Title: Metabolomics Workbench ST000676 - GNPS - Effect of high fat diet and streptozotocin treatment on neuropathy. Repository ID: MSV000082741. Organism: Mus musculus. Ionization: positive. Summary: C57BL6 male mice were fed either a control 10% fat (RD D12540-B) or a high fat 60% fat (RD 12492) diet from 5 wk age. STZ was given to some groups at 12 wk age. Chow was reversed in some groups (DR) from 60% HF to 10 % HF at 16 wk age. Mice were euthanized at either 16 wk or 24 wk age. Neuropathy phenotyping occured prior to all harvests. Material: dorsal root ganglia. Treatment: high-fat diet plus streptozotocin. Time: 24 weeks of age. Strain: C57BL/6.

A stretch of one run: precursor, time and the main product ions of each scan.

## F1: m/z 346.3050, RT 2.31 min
peak_list = [(58.0660, 2), (59.0646, 1), (98.9846, 7), (111.1120, 1), (135.0772, 3), (174.9897, 1), (174.9953, 1), (176.9917, 1), (250.9955, 1), (252.9983, 6), (268.2943, 13), (268.3292, 1), (270.3061, 1), (286.1664, 1), (310.2492, 1), (311.2196, 2), (311.2594, 1), (329.0043, 8), (329.0304, 1), (329.0816, 1), (329.1970, 2), (329.2212, 2), (329.2681, 3), (329.3147, 4), (346.3048, 100)]

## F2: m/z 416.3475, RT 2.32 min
peak_list = [(59.0636, 28), (59.0884, 1), (69.0702, 1), (83.0889, 1), (88.1103, 1), (111.0823, 1), (119.0860, 1), (120.0912, 1), (143.0912, 1), (279.2214, 1), (283.1830, 1), (295.1918, 7), (296.1980, 19), (297.2765, 6), (314.2097, 2), (319.2814, 2), (356.2126, 8), (356.2555, 1), (380.2967, 1), (381.3309, 5), (398.2954, 3), (399.2374, 2), (399.3058, 2), (399.3360, 1), (416.3480, 100)]

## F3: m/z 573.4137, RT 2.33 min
peak_list = [(261.0580, 4), (295.2003, 2), (299.1493, 6), (317.1890, 9), (411.1937, 18), (426.3322, 2), (453.1859, 100), (469.1277, 5), (493.1678, 3), (531.2509, 3), (573.4192, 14)]

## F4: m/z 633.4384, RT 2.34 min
peak_list = [(59.0613, 2), (217.0459, 2), (242.2807, 6), (243.2912, 2), (261.0403, 7), (282.3065, 3), (282.3226, 2), (295.0706, 4), (295.1907, 5), (355.2809, 18), (355.3011, 3), (377.1233, 17), (377.1525, 2), (470.3597, 2), (513.1240, 13), (531.2021, 1), (543.2951, 3), (573.1553, 5), (573.2026, 6), (573.2914, 13), (573.3202, 10), (573.3466, 41), (573.4174, 100), (575.1880, 3)]

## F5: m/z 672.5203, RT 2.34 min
peak_list = [(89.0593, 1), (133.0843, 2), (177.1133, 2), (221.1378, 1), (282.3186, 1), (309.1960, 1), (329.3185, 1), (343.1604, 1), (459.2837, 7), (489.3577, 3), (613.3442, 5), (655.4797, 3), (655.5051, 8), (655.5435, 1), (672.5262, 100)]

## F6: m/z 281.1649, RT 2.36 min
peak_list = [(57.0725, 1), (93.0362, 2), (121.0260, 4), (122.0330, 4), (123.0340, 2), (127.0905, 2), (149.0235, 59), (150.0259, 85), (151.0282, 100), (205.0838, 4), (206.0876, 7), (207.0908, 15), (281.1635, 27)]

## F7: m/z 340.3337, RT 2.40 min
peak_list = [(59.0637, 24), (88.1135, 3), (98.9784, 6), (102.1342, 3), (114.9638, 3), (213.1211, 1), (256.9644, 5), (263.2367, 1), (282.2787, 100), (298.3183, 9), (298.9586, 1), (305.2449, 2), (322.2906, 1), (323.2529, 1), (323.2656, 3), (323.2897, 7)]

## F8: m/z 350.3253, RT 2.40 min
peak_list = [(57.0694, 3), (59.0650, 2), (71.0604, 3), (71.0800, 2), (71.0868, 2), (83.0862, 2), (88.1138, 4), (89.0551, 2), (89.0656, 9), (127.0853, 2), (133.0841, 13), (145.0936, 4), (149.0191, 3), (151.0958, 27), (176.9915, 3), (245.2366, 5), (249.1210, 4), (254.8984, 2), (265.1501, 1), (267.1326, 4), (267.1476, 4), (271.2744, 3), (290.0344, 5), (290.1510, 4), (291.1761, 1), (315.2273, 8), (333.2979, 100), (333.3276, 3), (350.3291, 35)]

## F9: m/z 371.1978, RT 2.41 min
peak_list = [(59.0630, 63), (88.1154, 9), (111.0419, 6), (129.0543, 7), (241.1744, 5), (242.1431, 14), (284.2921, 23), (353.2471, 7), (353.2962, 9), (354.3383, 2), (354.3635, 22), (371.2004, 100)]

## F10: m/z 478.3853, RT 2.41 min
peak_list = [(88.1131, 81), (102.1253, 2), (200.2333, 4), (377.2015, 5), (478.3795, 100)]

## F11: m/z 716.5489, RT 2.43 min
peak_list = [(133.0836, 3), (177.1079, 1), (221.1436, 1), (503.2898, 1), (511.4141, 1), (546.3538, 3), (601.5078, 6), (601.5305, 1), (656.3166, 2), (680.2900, 1), (699.4968, 3), (699.5347, 6), (716.5493, 100)]

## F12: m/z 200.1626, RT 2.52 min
peak_list = [(54.9896, 7), (55.0566, 2), (56.9677, 1), (67.0543, 3), (69.0715, 2), (71.9531, 5), (79.0523, 2), (81.0722, 5), (84.0844, 2), (93.0704, 1), (95.0847, 7), (98.9753, 100), (119.0866, 2), (121.0939, 1), (123.0823, 2), (123.1191, 1), (137.1354, 2), (140.0008, 21), (147.1158, 3), (158.0137, 1), (158.9973, 16), (159.0336, 10), (165.1277, 4), (182.1168, 3), (183.0733, 1), (183.1365, 8), (200.1647, 14)]

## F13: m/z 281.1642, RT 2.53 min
peak_list = [(57.0730, 1), (85.0423, 1), (93.0341, 2), (95.0383, 1), (100.9826, 1), (121.0288, 4), (122.0346, 3), (123.0340, 3), (127.0895, 1), (149.0233, 56), (150.0263, 85), (151.0279, 100), (205.0847, 7), (206.0871, 7), (207.0907, 20), (281.1670, 28)]

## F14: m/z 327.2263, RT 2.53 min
peak_list = [(59.0643, 2), (62.0647, 1), (77.0423, 1), (80.9728, 1), (98.9844, 12), (121.1025, 1), (151.0540, 1), (152.0525, 1), (152.0645, 3), (153.0667, 2), (153.0879, 2), (168.0510, 1), (168.0602, 1), (174.9901, 4), (175.0058, 3), (184.0620, 1), (215.0211, 6), (224.9410, 1), (226.1121, 2), (233.0277, 2), (239.1414, 1), (250.9997, 6), (251.0464, 3), (270.2363, 1), (282.2817, 2), (286.1702, 2), (286.1935, 1), (291.2038, 1), (292.2960, 1), (309.2293, 1), (309.2938, 2), (310.2794, 1), (310.3031, 3), (327.2282, 100)]

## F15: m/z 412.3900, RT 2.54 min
peak_list = [(59.0630, 25), (88.1129, 2), (100.1171, 1), (173.1259, 1), (354.3343, 1), (371.2266, 16), (376.3200, 5), (376.3459, 1), (394.3345, 3), (394.3697, 1), (395.3189, 2), (395.3891, 1), (412.3886, 100)]

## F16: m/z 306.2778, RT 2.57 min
peak_list = [(59.0634, 2), (67.0590, 4), (79.0572, 3), (81.0682, 7), (83.0534, 2), (88.1124, 9), (95.0843, 2), (95.0927, 2), (107.0743, 6), (109.0995, 5), (113.0613, 4), (121.1056, 3), (127.0695, 2), (133.0974, 3), (135.1137, 3), (137.0994, 2), (141.0965, 2), (145.1039, 2), (170.1526, 4), (171.0993, 3), (171.1427, 3), (201.1636, 4), (203.1463, 4), (219.1719, 10), (223.0009, 3), (227.2019, 6), (229.1394, 5), (233.1918, 4), (261.2529, 2), (271.1663, 6), (271.2489, 4), (288.1986, 3), (289.1644, 3), (289.2010, 16), (289.2596, 62), (306.2762, 100)]

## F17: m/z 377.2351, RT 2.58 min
peak_list = [(59.0601, 4), (88.1177, 2), (97.0773, 1), (98.9761, 6), (111.0130, 3), (123.1129, 1), (149.0225, 3), (212.8894, 1), (214.9551, 3), (217.0521, 22), (217.0718, 3), (235.0567, 3), (235.0714, 2), (238.8774, 3), (256.9656, 100), (257.9667, 2), (261.0435, 20), (272.9485, 1), (274.9700, 2), (295.1904, 3), (316.9914, 3), (317.0160, 5), (317.0807, 1), (321.0706, 2), (335.2228, 1), (336.1845, 18), (336.2108, 1), (342.3116, 6), (359.2185, 4), (360.3141, 6)]

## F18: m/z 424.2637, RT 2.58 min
peak_list = [(59.0633, 12), (60.0686, 6), (105.0713, 9), (133.0835, 16), (139.1152, 7), (141.1469, 15), (195.1082, 18), (239.1518, 70), (259.9189, 6), (301.1566, 28), (308.2857, 14), (323.2128, 35), (323.2429, 7), (330.3296, 4), (364.2774, 4), (366.2061, 11), (383.2694, 19), (389.3469, 11), (406.3764, 35), (407.2430, 22), (407.2726, 12), (407.3332, 100), (407.3671, 13)]

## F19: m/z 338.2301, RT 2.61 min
peak_list = [(59.0629, 100), (59.0853, 2), (60.0651, 22), (60.0833, 27), (84.0799, 3), (88.1122, 4), (101.0610, 3), (149.0208, 2), (151.1105, 1), (163.1429, 3), (171.0394, 1), (195.0742, 1), (205.0896, 3), (209.1253, 2), (251.1528, 1), (254.1467, 2), (257.9749, 2), (261.2634, 2), (278.1510, 5), (278.9545, 1), (279.1054, 1), (279.1531, 10), (280.0954, 9), (280.1581, 2), (296.1288, 2), (296.2016, 2), (303.1553, 1), (303.2266, 2), (320.2053, 1), (320.3126, 3), (321.1986, 4), (321.2138, 1), (321.2495, 4), (321.2948, 6)]

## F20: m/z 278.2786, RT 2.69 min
peak_list = [(89.0597, 1), (98.9767, 13), (120.0871, 1), (121.0282, 4), (149.0223, 100), (158.0146, 29), (159.0322, 1), (183.0993, 2), (205.0865, 17), (218.0688, 2), (218.0797, 2), (236.1364, 5), (237.0809, 1), (243.1218, 6), (243.1588, 1), (260.1713, 2), (261.2447, 5), (278.2814, 1)]

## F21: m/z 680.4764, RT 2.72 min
peak_list = [(184.0739, 1), (383.1493, 2), (439.1970, 3), (495.2635, 18), (495.4008, 8), (551.3311, 20), (607.3923, 33), (663.4542, 100), (680.4665, 56)]

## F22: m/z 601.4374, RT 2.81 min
peak_list = [(89.0639, 10), (175.0947, 5), (177.1101, 2), (481.0194, 3), (565.2572, 3), (601.4454, 100)]

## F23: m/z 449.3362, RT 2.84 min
peak_list = [(59.0632, 36), (88.1130, 1), (135.1182, 1), (171.1539, 2), (226.9132, 1), (273.1808, 1), (347.2448, 1), (368.3318, 3), (386.3430, 2), (407.2706, 2), (432.3334, 1), (449.3409, 100)]

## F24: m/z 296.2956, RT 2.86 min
peak_list = [(121.0291, 3), (149.0235, 100), (205.0853, 17), (279.1581, 19), (296.2953, 4)]

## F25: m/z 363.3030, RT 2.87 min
peak_list = [(57.0802, 10), (59.0615, 11), (83.0882, 12), (99.0671, 13), (149.0229, 100), (153.0949, 16), (242.9467, 68), (251.0495, 88), (303.1402, 23), (328.2594, 32)]

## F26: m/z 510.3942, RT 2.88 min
peak_list = [(104.1073, 13), (124.9407, 3), (124.9941, 2), (125.0012, 2), (167.9783, 17), (184.0746, 43), (283.1779, 4), (327.2937, 3), (356.3937, 2), (409.2803, 3), (449.2418, 100), (467.2349, 8), (467.2644, 3), (492.3479, 16), (493.4087, 11), (508.7603, 7)]

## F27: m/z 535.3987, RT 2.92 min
peak_list = [(59.0659, 2), (133.0883, 2), (256.2987, 92), (256.9623, 3), (257.1049, 2), (257.1331, 1), (257.3037, 100), (394.3418, 1), (414.9601, 2), (475.3017, 7), (517.3975, 2), (526.8890, 7)]

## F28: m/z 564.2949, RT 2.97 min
peak_list = [(161.9609, 4), (184.0692, 3), (235.9959, 1), (256.3000, 28), (257.3006, 19), (285.1650, 7), (285.1742, 1), (286.1640, 7), (286.1830, 1), (286.3079, 2), (399.3174, 8), (423.3325, 9), (443.2231, 65), (444.2119, 3), (444.2491, 2), (461.2540, 12), (502.0280, 3), (503.1792, 16), (504.2776, 100), (505.2637, 2), (528.2643, 4), (529.3452, 4), (529.3776, 7), (529.4263, 2), (529.8762, 3), (529.8908, 4), (546.3876, 3), (547.3160, 3), (547.3266, 5), (547.3516, 11), (564.2957, 82)]

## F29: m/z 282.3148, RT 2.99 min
peak_list = [(55.0583, 1), (69.0725, 1), (71.0866, 1), (83.0865, 1), (86.0665, 1), (97.1039, 1), (121.0284, 1), (122.0323, 1), (149.0235, 5), (150.0261, 8), (151.0278, 13), (152.0302, 12), (162.0008, 1), (180.1129, 1), (180.9773, 8), (198.0717, 1), (198.1024, 1), (198.1164, 1), (199.1159, 1), (199.1478, 1), (206.0909, 1), (207.0874, 1), (208.0952, 2), (219.0808, 1), (222.0072, 1), (223.1102, 2), (223.1425, 1), (240.1494, 2), (264.2076, 1), (265.1660, 1), (265.1888, 1), (265.2075, 1), (282.3150, 100)]

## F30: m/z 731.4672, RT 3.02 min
peak_list = [(71.0878, 1), (133.0873, 1), (165.0895, 1), (184.0676, 3), (240.9018, 4), (247.1972, 3), (247.2127, 2), (256.2976, 4), (257.0812, 2), (291.2383, 1), (317.2417, 1), (393.2914, 2), (413.2640, 2), (593.2599, 2), (602.3134, 1), (615.2840, 2), (619.2746, 2), (659.3306, 1), (659.8889, 1), (669.1413, 1), (671.1400, 1), (671.3301, 1), (714.3861, 6), (722.9552, 75), (723.4413, 3), (731.4696, 100)]
